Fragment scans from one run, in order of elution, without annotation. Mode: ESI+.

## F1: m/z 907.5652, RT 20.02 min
MAJOR (over 30%) | 226.952
MODERATE (5 to 30%) | 137.026 / 140.067 / 158.968 / 190.920 / 202.009 / 226.987 / 242.922 / 256.955 / 265.955 / 324.825 / 346.340 / 362.922 / 364.927 / 433.914 / 498.905 / 566.880 / 634.873 / 634.926 / 635.887 / 702.866 / 746.889 / 770.855 / 772.972 / 777.541 / 804.839 / 838.835 / 840.571

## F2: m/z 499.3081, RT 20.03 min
MAJOR (over 30%) | 226.951 / 362.921
MODERATE (5 to 30%) | 90.976 / 107.891 / 158.964 / 227.954 / 276.148 / 294.944 / 349.989 / 430.912 / 454.968 / 455.310 / 459.831 / 495.334 / 496.323 / 497.342 / 497.781
MINOR (up to 5%) | 104.992 / 116.156 / 159.962 / 162.945 / 184.139 / 284.902 / 348.179 / 362.997 / 437.182 / 497.222 / 497.430

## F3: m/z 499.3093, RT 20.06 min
MAJOR (over 30%) | 158.962 / 226.951 / 362.925
MODERATE (5 to 30%) | 90.981 / 111.857 / 227.955 / 234.890 / 294.941 / 298.916 / 366.907 / 371.158 / 430.915 / 456.317 / 497.348
MINOR (up to 5%) | 45.058 / 135.088 / 190.170 / 199.073 / 211.758 / 348.209 / 351.170 / 367.900 / 372.174 / 418.989 / 429.747 / 430.973 / 496.320 / 499.305

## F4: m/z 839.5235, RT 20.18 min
MAJOR (over 30%) | 226.952
MODERATE (5 to 30%) | 158.963 / 227.955 / 362.928 / 430.916 / 498.903 / 566.890 / 634.882 / 702.867 / 770.857
MINOR (up to 5%) | 294.939 / 703.876

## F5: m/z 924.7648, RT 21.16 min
MAJOR (over 30%) | 922.014 / 923.017
MODERATE (5 to 30%) | 789.990 / 923.107 / 923.179
MINOR (up to 5%) | 529.415 / 647.129 / 713.611 / 790.980 / 842.949 / 885.513 / 921.807 / 922.206

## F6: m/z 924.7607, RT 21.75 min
MAJOR (over 30%) | 922.012
MODERATE (5 to 30%) | 189.781 / 677.976 / 790.009 / 790.990 / 923.015
MINOR (up to 5%) | 250.913 / 616.870 / 775.955 / 810.769

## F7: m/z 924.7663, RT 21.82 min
MAJOR (over 30%) | 922.015
MODERATE (5 to 30%) | 186.042 / 416.660 / 525.944 / 616.578 / 677.981 / 679.980 / 706.944 / 789.990 / 855.184 / 861.263 / 921.935 / 923.014
MINOR (up to 5%) | 410.857 / 547.133 / 565.943 / 913.020

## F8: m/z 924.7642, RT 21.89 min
MAJOR (over 30%) | 922.012
MODERATE (5 to 30%) | 434.948 / 510.118 / 598.808 / 789.985 / 790.996 / 802.602 / 841.185 / 888.051 / 921.702 / 923.021

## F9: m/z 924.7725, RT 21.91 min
MAJOR (over 30%) | 922.011 / 923.018
MODERATE (5 to 30%) | 247.934 / 349.908 / 670.755 / 677.978 / 789.993
MINOR (up to 5%) | 454.948

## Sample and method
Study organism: Microbial and fungal isolates from lichen
MS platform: maXis
Study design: Microbial isolates (bacteria, fungi, cyanobacteria) were cultured from a Peltigera hymenina lichen on different agar media and extracted for LC-MS/MS. The data were co-networked with lichen scrape spectra to assign molecules to producer microbes.
Material: agar culture extract
Project: Lichen isolates
